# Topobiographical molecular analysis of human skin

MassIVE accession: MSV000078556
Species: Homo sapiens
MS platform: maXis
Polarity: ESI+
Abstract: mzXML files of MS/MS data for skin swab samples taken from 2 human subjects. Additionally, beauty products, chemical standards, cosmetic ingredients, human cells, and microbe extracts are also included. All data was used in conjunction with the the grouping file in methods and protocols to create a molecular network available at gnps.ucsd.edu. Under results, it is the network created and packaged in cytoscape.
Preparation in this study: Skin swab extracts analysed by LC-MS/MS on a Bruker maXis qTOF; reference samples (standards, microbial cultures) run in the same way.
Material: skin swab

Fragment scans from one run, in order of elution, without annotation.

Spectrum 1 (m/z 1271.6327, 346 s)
[1269.903,33%] | [1268.563,32%] | [1267.547,44%] | [1213.495,49%] | [1212.514,59%] | [1211.512,63%] | [1152.493,100%] | [1151.502,70%] | [1092.474,75%] | [1091.458,71%] | [1032.452,44%] | [1031.460,32%] | [971.423,34%] | [911.411,44%] | [852.365,49%] | [791.365,30%] | [732.335,34%] | [731.321,30%] | [650.346,33%] | [588.077,29%] | [529.298,27%] | [409.255,29%] | [403.235,27%] | [399.244,43%] | [385.145,29%] | [328.211,29%] | [325.188,30%] | [292.176,29%] | [231.122,40%] | [218.117,36%] | [217.101,37%] | [207.110,33%] | [206.110,32%] | [196.130,31%] | [187.112,32%] | [159.108,27%].

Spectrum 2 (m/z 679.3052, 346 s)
[677.367,4%] | [672.335,4%] | [647.473,4%] | [643.241,4%] | [624.346,4%] | [573.488,4%] | [549.798,4%] | [489.342,4%] | [449.758,4%] | [440.321,5%] | [408.204,4%] | [399.248,4%] | [367.142,8%] | [366.140,22%] | [365.135,100%] | [362.256,4%] | [338.107,19%] | [337.104,46%] | [336.996,4%] | [335.213,5%] | [334.173,4%] | [332.069,4%] | [323.230,5%] | [308.297,4%] | [284.211,4%] | [261.101,4%] | [247.123,4%] | [229.153,4%] | [222.147,4%] | [219.176,4%] | [213.116,4%] | [185.133,3%] | [185.042,4%] | [179.063,3%] | [177.089,3%] | [109.102,4%].

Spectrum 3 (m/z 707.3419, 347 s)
[705.398,10%] | [688.437,8%] | [682.425,8%] | [671.325,9%] | [643.402,7%] | [641.971,7%] | [566.274,9%] | [561.793,7%] | [512.240,8%] | [459.184,8%] | [445.778,10%] | [441.222,9%] | [407.237,8%] | [369.203,10%] | [367.140,11%] | [366.138,21%] | [365.136,100%] | [362.147,9%] | [337.104,9%] | [281.957,10%] | [277.173,8%] | [271.195,7%] | [267.124,7%] | [265.161,7%] | [249.118,7%] | [237.900,9%] | [231.126,7%] | [228.131,7%] | [227.122,9%] | [216.064,10%] | [185.113,7%] | [177.092,7%] | [150.111,7%] | [147.108,9%] | [137.096,9%] | [125.096,7%].

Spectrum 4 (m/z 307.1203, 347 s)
[304.300,3%] | [297.176,4%] | [292.198,13%] | [291.195,100%] | [291.117,3%] | [290.199,3%] | [289.172,3%] | [275.205,3%] | [273.184,6%] | [264.206,3%] | [263.200,20%] | [246.198,4%] | [245.192,17%] | [235.136,3%] | [233.155,3%] | [224.059,3%] | [193.124,5%] | [189.111,5%] | [179.107,14%] | [173.111,3%] | [171.100,16%] | [169.091,4%] | [165.090,24%] | [163.074,53%] | [153.091,15%] | [135.080,5%] | [125.095,5%] | [117.069,3%] | [109.101,6%] | [109.031,3%] | [108.023,3%] | [107.084,7%] | [105.074,3%] | [105.035,18%] | [97.100,3%] | [77.031,3%].

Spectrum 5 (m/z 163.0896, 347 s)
[151.072,3%] | [147.115,3%] | [123.078,2%] | [107.044,3%] | [106.036,13%] | [105.033,100%] | [104.962,2%] | [91.051,3%].

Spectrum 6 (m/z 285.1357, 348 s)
[283.154,6%] | [276.174,3%] | [266.163,3%] | [265.184,3%] | [253.217,3%] | [253.002,3%] | [241.242,3%] | [235.203,3%] | [225.215,3%] | [217.195,3%] | [178.999,4%] | [172.121,3%] | [165.078,2%] | [164.078,19%] | [163.076,100%] | [161.096,3%] | [155.047,3%] | [154.073,4%] | [151.072,3%] | [121.099,7%] | [115.093,3%] | [113.058,4%] | [106.038,6%] | [105.074,3%] | [105.034,34%] | [99.039,3%] | [91.054,3%].

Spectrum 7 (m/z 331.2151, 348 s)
[329.198,4%] | [329.094,4%] | [313.197,4%] | [295.224,4%] | [291.171,3%] | [289.153,3%] | [277.266,3%] | [268.175,4%] | [262.101,6%] | [251.083,4%] | [237.213,4%] | [235.075,3%] | [227.132,4%] | [219.214,3%] | [218.156,4%] | [211.133,5%] | [163.073,7%] | [150.065,12%] | [149.059,100%] | [125.138,4%] | [115.973,4%] | [106.038,4%] | [105.034,24%] | [104.936,4%].

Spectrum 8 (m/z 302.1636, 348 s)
[259.149,2%] | [198.120,2%] | [164.079,24%] | [163.075,100%] | [160.991,3%] | [106.036,5%] | [105.033,29%] | [88.900,2%].

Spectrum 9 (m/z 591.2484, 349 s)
[559.298,6%] | [549.300,8%] | [490.217,6%] | [489.245,7%] | [471.273,6%] | [452.177,6%] | [434.201,7%] | [400.245,7%] | [377.176,6%] | [365.134,7%] | [351.131,6%] | [348.257,6%] | [321.110,6%] | [317.157,7%] | [309.105,10%] | [308.095,19%] | [307.094,100%] | [304.175,6%] | [286.185,7%] | [263.129,6%] | [261.108,6%] | [254.135,6%] | [243.158,10%] | [229.126,6%] | [227.139,6%] | [215.182,12%] | [206.128,6%] | [203.144,6%] | [202.139,6%] | [198.109,6%] | [152.098,6%] | [149.135,6%] | [149.065,6%] | [142.099,6%] | [119.088,6%] | [95.050,6%].

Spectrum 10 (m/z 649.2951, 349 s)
[647.676,4%] | [647.349,4%] | [646.401,6%] | [645.381,5%] | [645.184,4%] | [587.325,4%] | [551.268,4%] | [531.346,4%] | [513.307,5%] | [513.244,5%] | [509.315,4%] | [505.812,4%] | [477.834,4%] | [471.338,4%] | [410.360,4%] | [399.288,4%] | [368.180,4%] | [366.139,12%] | [365.137,30%] | [338.109,22%] | [337.107,100%] | [335.221,5%] | [334.217,4%] | [316.110,4%] | [303.166,4%] | [294.686,4%] | [266.212,5%] | [261.117,4%] | [256.060,5%] | [254.135,4%] | [243.132,4%] | [243.107,4%] | [209.156,4%] | [167.111,4%] | [149.097,4%] | [149.053,4%].

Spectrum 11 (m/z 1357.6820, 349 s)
[1355.592,25%] | [1354.642,47%] | [1353.607,27%] | [1299.545,49%] | [1298.540,97%] | [1297.537,65%] | [1239.540,22%] | [1238.526,54%] | [1237.520,73%] | [1179.525,24%] | [1178.499,60%] | [1177.502,100%] | [1119.485,23%] | [1118.475,35%] | [1117.470,66%] | [1058.500,23%] | [997.472,25%] | [937.424,25%] | [873.625,19%] | [735.370,24%] | [640.430,19%] | [616.335,25%] | [435.270,33%] | [402.221,20%] | [365.191,21%] | [303.151,19%] | [299.192,22%] | [274.172,21%] | [270.145,21%] | [239.142,19%] | [237.130,19%] | [233.135,20%] | [223.146,20%] | [217.122,24%] | [179.106,19%] | [154.078,19%].

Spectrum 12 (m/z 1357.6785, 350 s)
[1354.627,21%] | [1353.632,44%] | [1299.531,47%] | [1298.558,100%] | [1297.546,78%] | [1239.541,40%] | [1238.520,78%] | [1237.524,73%] | [1179.507,28%] | [1178.507,31%] | [1177.510,83%] | [1118.482,21%] | [1117.480,55%] | [1058.470,21%] | [998.455,22%] | [997.454,26%] | [877.381,24%] | [864.821,21%] | [843.213,21%] | [796.400,23%] | [677.458,21%] | [675.345,29%] | [617.322,25%] | [616.339,35%] | [556.311,27%] | [555.310,21%] | [493.180,21%] | [487.325,21%] | [355.203,27%] | [289.133,21%] | [219.122,20%] | [206.105,21%] | [205.101,20%] | [189.127,20%] | [168.105,21%] | [133.103,20%].

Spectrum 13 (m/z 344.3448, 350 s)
[342.342,3%] | [342.227,3%] | [327.084,3%] | [326.304,3%] | [323.255,3%] | [322.669,5%] | [311.212,3%] | [310.291,3%] | [307.157,3%] | [284.272,5%] | [283.266,12%] | [278.953,3%] | [261.137,4%] | [257.088,3%] | [244.221,4%] | [239.242,3%] | [235.206,4%] | [211.118,4%] | [177.165,3%] | [164.916,3%] | [164.078,10%] | [163.075,100%] | [159.033,3%] | [159.000,3%] | [130.928,3%] | [128.977,3%] | [107.083,4%] | [106.087,3%] | [106.048,8%] | [105.070,3%] | [105.033,29%] | [99.116,3%].

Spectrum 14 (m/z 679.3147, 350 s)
[677.308,5%] | [676.836,4%] | [675.773,4%] | [665.486,4%] | [641.412,4%] | [636.436,4%] | [625.362,4%] | [609.413,4%] | [601.396,4%] | [505.763,4%] | [489.333,4%] | [489.240,4%] | [470.397,4%] | [455.341,4%] | [443.242,4%] | [435.325,4%] | [398.156,4%] | [366.140,37%] | [365.137,100%] | [351.209,4%] | [338.109,14%] | [337.103,56%] | [336.255,6%] | [300.266,4%] | [240.137,4%] | [235.154,4%] | [215.138,5%] | [167.994,4%] | [163.113,4%] | [156.093,4%] | [146.089,5%] | [133.103,4%] | [121.092,4%] | [121.040,4%] | [111.080,4%] | [104.106,4%].

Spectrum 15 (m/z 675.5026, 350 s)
[673.389,7%] | [672.804,7%] | [672.442,9%] | [657.442,7%] | [619.433,7%] | [573.221,6%] | [519.814,7%] | [503.289,7%] | [489.350,8%] | [474.264,6%] | [451.324,7%] | [441.290,6%] | [409.692,6%] | [387.227,6%] | [369.264,6%] | [366.134,9%] | [365.136,100%] | [348.721,6%] | [347.686,7%] | [343.155,8%] | [338.176,6%] | [337.104,43%] | [336.941,6%] | [315.115,6%] | [265.158,6%] | [254.176,6%] | [253.169,6%] | [223.093,6%] | [197.131,6%] | [194.161,6%] | [187.079,6%] | [149.061,15%] | [138.071,6%] | [129.069,6%] | [121.100,11%] | [105.029,6%].

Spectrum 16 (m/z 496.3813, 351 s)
[493.308,9%] | [478.330,17%] | [477.300,9%] | [463.459,7%] | [463.369,8%] | [462.279,7%] | [459.338,7%] | [398.296,7%] | [389.312,7%] | [381.195,7%] | [377.972,7%] | [373.218,7%] | [357.200,7%] | [314.161,8%] | [310.207,7%] | [275.164,9%] | [261.112,14%] | [258.109,9%] | [256.168,7%] | [249.159,11%] | [229.147,7%] | [210.120,7%] | [203.170,7%] | [195.176,7%] | [195.101,8%] | [193.085,7%] | [185.072,11%] | [184.074,100%] | [126.002,7%] | [125.020,7%] | [124.998,29%] | [121.101,12%] | [119.088,8%] | [105.109,11%] | [104.107,78%] | [98.994,8%].

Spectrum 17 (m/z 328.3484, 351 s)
[311.312,21%] | [310.309,100%] | [304.303,4%] | [303.288,4%] | [292.296,8%] | [292.191,4%] | [289.167,4%] | [285.276,6%] | [280.306,27%] | [279.977,4%] | [277.216,4%] | [277.173,5%] | [275.280,4%] | [274.261,4%] | [271.113,4%] | [247.217,4%] | [239.236,4%] | [229.141,4%] | [224.098,4%] | [223.170,4%] | [209.870,4%] | [209.131,4%] | [167.140,4%] | [167.122,5%] | [159.113,4%] | [155.181,4%] | [149.133,4%] | [149.062,8%] | [142.997,4%] | [135.119,4%] | [125.096,4%] | [122.994,4%] | [111.083,6%] | [105.030,4%] | [105.001,4%] | [94.064,4%].

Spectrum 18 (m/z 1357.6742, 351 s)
[1355.602,26%] | [1354.634,30%] | [1353.606,38%] | [1352.595,26%] | [1299.565,29%] | [1298.556,100%] | [1297.549,98%] | [1239.525,47%] | [1238.538,90%] | [1237.515,93%] | [1179.502,23%] | [1178.499,37%] | [1177.500,41%] | [1119.507,29%] | [1118.488,46%] | [1117.470,41%] | [998.455,26%] | [997.421,23%] | [938.419,27%] | [877.379,35%] | [855.401,21%] | [795.365,23%] | [736.364,22%] | [676.368,29%] | [615.338,25%] | [371.198,30%] | [357.207,21%] | [321.193,29%] | [300.180,26%] | [299.175,34%] | [291.163,21%] | [284.158,23%] | [253.163,25%] | [212.113,21%] | [201.126,21%] | [145.101,30%].

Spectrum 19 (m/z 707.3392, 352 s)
[705.834,7%] | [705.454,8%] | [705.361,8%] | [691.432,9%] | [680.894,7%] | [677.418,7%] | [657.466,7%] | [588.232,9%] | [572.294,7%] | [518.300,8%] | [475.300,7%] | [415.237,7%] | [411.300,7%] | [403.155,7%] | [366.139,31%] | [365.134,100%] | [321.161,7%] | [303.215,7%] | [272.237,6%] | [245.133,6%] | [243.173,7%] | [239.110,6%] | [235.178,8%] | [224.131,7%] | [221.146,7%] | [195.122,7%] | [181.908,7%] | [179.106,7%] | [165.146,6%] | [147.120,9%] | [131.085,7%] | [123.120,6%] | [122.101,10%] | [121.097,7%] | [120.094,6%] | [97.059,7%].

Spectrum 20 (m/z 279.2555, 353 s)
[277.219,19%] | [261.216,16%] | [261.146,14%] | [243.211,22%] | [224.178,21%] | [223.168,29%] | [219.209,17%] | [209.155,20%] | [209.118,15%] | [205.157,14%] | [195.136,24%] | [191.144,36%] | [187.146,21%] | [181.123,23%] | [179.140,14%] | [177.160,19%] | [177.128,30%] | [174.140,20%] | [173.132,32%] | [167.139,20%] | [163.148,16%] | [159.120,26%] | [151.148,28%] | [147.112,16%] | [138.131,15%] | [137.131,46%] | [135.115,39%] | [133.101,14%] | [131.085,20%] | [123.117,53%] | [123.082,15%] | [117.071,16%] | [109.100,100%] | [107.085,22%] | [96.088,15%] | [95.084,51%].

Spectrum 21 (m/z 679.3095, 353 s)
[677.335,5%] | [664.455,3%] | [641.353,3%] | [625.500,3%] | [614.953,3%] | [562.726,4%] | [560.272,3%] | [556.447,3%] | [501.373,3%] | [442.259,4%] | [379.896,3%] | [367.140,6%] | [366.139,24%] | [365.137,100%] | [357.207,3%] | [353.220,4%] | [339.109,6%] | [338.197,3%] | [338.106,10%] | [337.104,77%] | [336.183,3%] | [335.219,4%] | [335.190,4%] | [333.211,4%] | [331.225,3%] | [317.168,5%] | [316.241,3%] | [293.139,3%] | [279.086,3%] | [275.164,3%] | [255.049,3%] | [242.141,3%] | [235.099,3%] | [207.131,3%] | [196.135,3%] | [149.092,3%].

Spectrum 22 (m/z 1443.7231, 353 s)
[1440.633,27%] | [1418.932,19%] | [1385.583,35%] | [1384.578,52%] | [1383.572,100%] | [1323.574,36%] | [1264.527,22%] | [1263.535,33%] | [1238.515,23%] | [1204.653,20%] | [1023.482,31%] | [845.432,19%] | [710.240,22%] | [679.406,19%] | [676.362,23%] | [671.742,19%] | [619.779,19%] | [443.238,20%] | [381.207,19%] | [360.193,19%] | [329.176,20%] | [297.194,19%] | [272.161,19%] | [261.104,22%] | [224.157,22%] | [217.079,22%] | [200.157,25%] | [187.095,21%] | [179.084,18%] | [175.118,22%] | [159.083,19%] | [145.099,18%] | [143.084,20%] | [141.066,22%] | [106.073,20%] | [105.070,23%].

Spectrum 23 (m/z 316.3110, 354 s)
[314.241,4%] | [313.264,4%] | [309.171,5%] | [306.134,6%] | [299.274,5%] | [299.188,4%] | [298.274,10%] | [297.098,5%] | [283.223,4%] | [281.206,5%] | [280.233,7%] | [266.247,5%] | [256.239,10%] | [255.232,55%] | [255.150,4%] | [254.116,7%] | [245.105,5%] | [211.205,9%] | [198.134,5%] | [185.083,5%] | [183.138,4%] | [163.078,5%] | [151.065,4%] | [150.062,20%] | [149.059,88%] | [142.139,5%] | [133.105,5%] | [125.060,5%] | [109.099,6%] | [107.091,5%] | [106.087,100%] | [105.033,46%] | [95.085,6%] | [88.078,5%].

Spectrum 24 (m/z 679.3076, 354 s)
[677.336,11%] | [663.408,3%] | [573.750,3%] | [557.752,3%] | [523.893,3%] | [520.263,3%] | [510.747,3%] | [506.324,5%] | [505.240,3%] | [491.248,5%] | [489.258,3%] | [464.722,3%] | [368.141,4%] | [367.148,5%] | [366.137,24%] | [365.135,100%] | [363.976,3%] | [360.197,3%] | [353.198,5%] | [339.288,3%] | [339.106,5%] | [338.266,3%] | [338.107,24%] | [337.105,95%] | [336.196,5%] | [335.187,8%] | [318.184,4%] | [317.181,4%] | [283.146,3%] | [280.197,3%] | [249.165,4%] | [211.064,3%] | [202.114,3%] | [199.115,3%] | [117.066,3%] | [106.079,3%].

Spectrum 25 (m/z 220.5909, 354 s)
[219.073,9%] | [219.032,5%] | [218.070,15%] | [216.029,15%] | [215.020,30%] | [211.055,9%] | [210.991,7%] | [209.065,100%] | [205.175,7%] | [201.055,8%] | [201.003,8%] | [200.061,17%] | [199.020,7%] | [198.011,7%] | [197.015,26%] | [191.053,15%] | [180.997,7%] | [179.001,13%] | [175.996,7%] | [163.075,9%] | [162.979,8%] | [160.990,15%] | [153.994,13%] | [148.990,8%] | [130.978,7%] | [118.007,9%] | [117.001,18%] | [106.037,9%] | [105.095,8%] | [105.033,60%].

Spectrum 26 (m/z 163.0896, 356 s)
[145.063,2%] | [106.037,10%] | [105.034,100%].

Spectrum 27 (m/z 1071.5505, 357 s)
[1069.684,46%] | [1069.482,37%] | [1068.500,69%] | [1067.504,53%] | [1011.440,37%] | [953.412,30%] | [951.407,85%] | [891.395,32%] | [832.373,30%] | [831.369,52%] | [772.362,37%] | [771.348,47%] | [713.333,30%] | [699.428,32%] | [651.310,62%] | [591.297,52%] | [568.244,30%] | [547.302,47%] | [509.290,47%] | [449.266,48%] | [390.252,39%] | [390.222,30%] | [389.246,100%] | [329.224,41%] | [311.202,36%] | [307.168,38%] | [275.184,31%] | [257.152,37%] | [233.133,43%] | [223.141,39%] | [195.116,67%] | [167.103,33%] | [157.097,38%] | [148.120,32%] | [119.088,29%] | [91.057,34%].

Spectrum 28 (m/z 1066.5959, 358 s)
[990.450,36%] | [989.467,57%] | [951.421,30%] | [892.404,37%] | [891.408,43%] | [831.382,35%] | [651.312,44%] | [591.293,30%] | [548.294,30%] | [547.305,54%] | [531.263,39%] | [375.156,37%] | [347.204,40%] | [333.240,30%] | [329.239,30%] | [307.188,30%] | [262.114,29%] | [246.154,29%] | [235.152,31%] | [234.142,30%] | [221.136,100%] | [219.114,56%] | [207.111,32%] | [203.092,30%] | [195.115,29%] | [193.098,38%] | [172.101,30%] | [167.091,29%] | [145.096,55%] | [141.068,45%] | [130.079,38%] | [129.071,50%] | [128.067,33%] | [111.042,29%] | [109.105,37%] | [91.057,30%].

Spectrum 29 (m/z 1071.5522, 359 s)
[1067.513,30%] | [952.419,37%] | [951.428,39%] | [832.378,70%] | [831.384,100%] | [776.348,30%] | [771.347,29%] | [711.352,40%] | [690.361,37%] | [652.320,31%] | [591.285,35%] | [449.270,35%] | [389.249,76%] | [387.231,29%] | [355.181,29%] | [329.229,80%] | [324.214,29%] | [259.150,37%] | [251.171,40%] | [247.137,46%] | [235.153,43%] | [235.126,28%] | [231.116,30%] | [219.116,43%] | [197.126,31%] | [193.108,37%] | [192.102,28%] | [183.119,31%] | [177.089,28%] | [155.081,33%] | [147.122,35%] | [143.086,29%] | [133.100,29%] | [119.087,47%] | [107.056,28%] | [91.051,30%].

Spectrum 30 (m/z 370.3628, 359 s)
[367.295,29%] | [357.068,26%] | [355.233,26%] | [354.277,45%] | [353.306,31%] | [342.239,34%] | [338.695,26%] | [327.228,27%] | [311.384,26%] | [310.281,36%] | [309.280,100%] | [301.141,25%] | [293.163,29%] | [286.142,27%] | [279.228,48%] | [277.206,32%] | [276.115,25%] | [261.212,26%] | [252.123,30%] | [251.236,26%] | [241.195,27%] | [235.093,27%] | [227.129,35%] | [216.997,25%] | [205.124,30%] | [197.117,25%] | [197.083,25%] | [183.140,25%] | [179.186,29%] | [179.135,27%] | [171.103,36%] | [141.129,31%] | [137.135,26%] | [130.088,30%] | [106.088,52%] | [105.033,29%].

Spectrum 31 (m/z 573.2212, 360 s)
[365.134,61%] | [337.104,100%] | [261.110,100%] | [233.077,54%] | [193.085,52%] | [151.067,45%] | [150.064,53%] | [149.059,91%].

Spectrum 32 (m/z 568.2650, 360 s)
[566.334,2%] | [385.126,3%] | [342.106,10%] | [341.101,49%] | [194.089,6%] | [193.086,49%] | [150.063,12%] | [149.060,100%] | [106.038,2%] | [105.034,26%].

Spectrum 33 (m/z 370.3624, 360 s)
[368.277,20%] | [354.724,26%] | [353.262,37%] | [349.133,27%] | [343.240,21%] | [327.235,20%] | [317.278,22%] | [315.255,22%] | [311.286,23%] | [310.203,22%] | [309.278,38%] | [307.980,21%] | [296.228,20%] | [280.227,23%] | [257.187,24%] | [253.215,44%] | [252.247,20%] | [251.239,19%] | [247.101,21%] | [243.191,20%] | [235.212,23%] | [232.054,21%] | [231.231,20%] | [227.066,26%] | [224.953,21%] | [221.188,21%] | [173.122,20%] | [169.156,20%] | [163.151,28%] | [163.118,23%] | [158.925,24%] | [153.127,24%] | [141.127,23%] | [138.150,27%] | [106.088,100%] | [106.046,21%].

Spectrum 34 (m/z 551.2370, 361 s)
[549.376,2%] | [538.021,3%] | [492.867,2%] | [469.234,2%] | [439.083,2%] | [418.146,2%] | [385.124,4%] | [371.330,3%] | [365.176,2%] | [342.103,5%] | [341.102,15%] | [317.175,3%] | [293.136,3%] | [278.230,2%] | [245.145,3%] | [240.153,3%] | [236.210,2%] | [234.189,2%] | [223.138,2%] | [197.011,2%] | [194.090,11%] | [193.086,53%] | [186.946,3%] | [173.101,3%] | [170.002,2%] | [167.096,2%] | [163.073,5%] | [150.063,15%] | [149.060,100%] | [149.026,3%] | [133.089,2%] | [132.084,2%] | [126.118,2%] | [107.050,3%] | [105.034,42%] | [104.919,2%].

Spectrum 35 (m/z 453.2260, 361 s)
[451.354,70%] | [426.177,67%] | [421.297,64%] | [404.278,64%] | [391.193,64%] | [378.227,73%] | [373.264,82%] | [361.164,70%] | [350.695,64%] | [348.162,64%] | [335.076,67%] | [325.092,67%] | [323.191,100%] | [322.193,64%] | [322.059,85%] | [314.180,70%] | [304.227,64%] | [303.229,67%] | [284.145,67%] | [282.688,64%] | [259.161,67%] | [247.154,61%] | [243.148,76%] | [239.140,67%] | [221.138,70%] | [210.109,67%] | [209.113,70%] | [199.056,67%] | [195.104,82%] | [167.106,61%] | [165.092,61%] | [149.061,82%] | [141.108,73%] | [120.957,70%] | [118.986,76%] | [106.040,73%].

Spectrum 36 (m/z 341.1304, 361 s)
[339.263,3%] | [339.173,3%] | [339.106,3%] | [324.329,4%] | [321.215,3%] | [321.061,4%] | [318.146,4%] | [309.161,5%] | [303.153,3%] | [301.166,3%] | [297.310,3%] | [293.255,3%] | [289.136,3%] | [285.191,3%] | [280.230,3%] | [279.110,4%] | [267.056,4%] | [266.845,3%] | [261.182,3%] | [259.174,3%] | [241.075,4%] | [239.045,3%] | [223.161,3%] | [209.150,4%] | [207.177,4%] | [199.067,3%] | [197.125,4%] | [165.192,3%] | [164.078,12%] | [163.075,100%] | [143.089,4%] | [106.038,5%] | [105.034,63%].

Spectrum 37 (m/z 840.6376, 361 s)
[835.771,49%] | [824.514,53%] | [684.780,49%] | [682.317,45%] | [597.755,55%] | [556.256,45%] | [531.314,45%] | [501.260,49%] | [391.189,45%] | [378.251,45%] | [371.130,85%] | [284.144,47%] | [281.183,53%] | [269.988,47%] | [211.067,43%] | [201.092,47%] | [193.121,47%] | [183.098,100%] | [179.103,43%] | [177.089,57%] | [165.092,45%] | [163.108,53%] | [155.081,47%] | [148.084,47%] | [147.077,53%] | [139.077,51%] | [135.113,43%] | [133.085,51%] | [125.085,53%] | [123.122,60%] | [121.063,47%] | [117.070,53%] | [115.061,47%] | [109.061,47%] | [105.038,51%] | [97.067,45%].

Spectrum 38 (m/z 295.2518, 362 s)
[293.228,7%] | [278.220,35%] | [277.215,82%] | [260.206,12%] | [259.204,18%] | [253.014,7%] | [241.202,6%] | [235.170,17%] | [215.025,10%] | [197.018,11%] | [193.126,6%] | [189.128,11%] | [180.145,19%] | [179.142,100%] | [177.126,7%] | [171.118,10%] | [163.109,10%] | [161.134,18%] | [160.989,10%] | [159.120,14%] | [151.105,9%] | [149.131,10%] | [147.118,8%] | [136.118,9%] | [135.117,30%] | [127.112,10%] | [121.103,6%] | [121.024,7%] | [119.089,8%] | [117.001,7%] | [109.102,12%] | [107.047,9%] | [105.069,12%] | [99.082,15%] | [93.070,13%] | [91.055,10%].

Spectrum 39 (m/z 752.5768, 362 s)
[749.403,30%] | [744.388,30%] | [736.492,30%] | [735.486,100%] | [720.499,33%] | [693.397,32%] | [672.342,34%] | [672.294,38%] | [570.198,29%] | [549.281,33%] | [522.224,34%] | [497.348,30%] | [477.057,33%] | [434.086,28%] | [433.229,29%] | [370.090,50%] | [348.202,34%] | [333.179,32%] | [323.216,30%] | [297.175,30%] | [277.177,33%] | [277.097,29%] | [273.156,29%] | [253.154,41%] | [253.059,30%] | [223.147,29%] | [221.052,29%] | [213.111,43%] | [213.044,28%] | [169.099,28%] | [163.078,54%] | [150.138,38%] | [139.110,28%] | [131.062,28%] | [121.068,37%] | [114.101,29%].

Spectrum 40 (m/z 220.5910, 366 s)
[218.069,22%] | [215.021,8%] | [212.073,5%] | [211.064,7%] | [210.068,6%] | [209.139,5%] | [209.066,100%] | [201.008,6%] | [200.058,19%] | [200.015,6%] | [198.011,6%] | [197.011,20%] | [185.998,7%] | [184.003,5%] | [179.004,10%] | [164.078,11%] | [163.121,8%] | [163.075,66%] | [161.996,4%] | [161.094,5%] | [160.988,31%] | [155.141,5%] | [150.984,20%] | [145.070,9%] | [132.974,5%] | [117.005,6%] | [106.043,5%] | [105.033,69%].
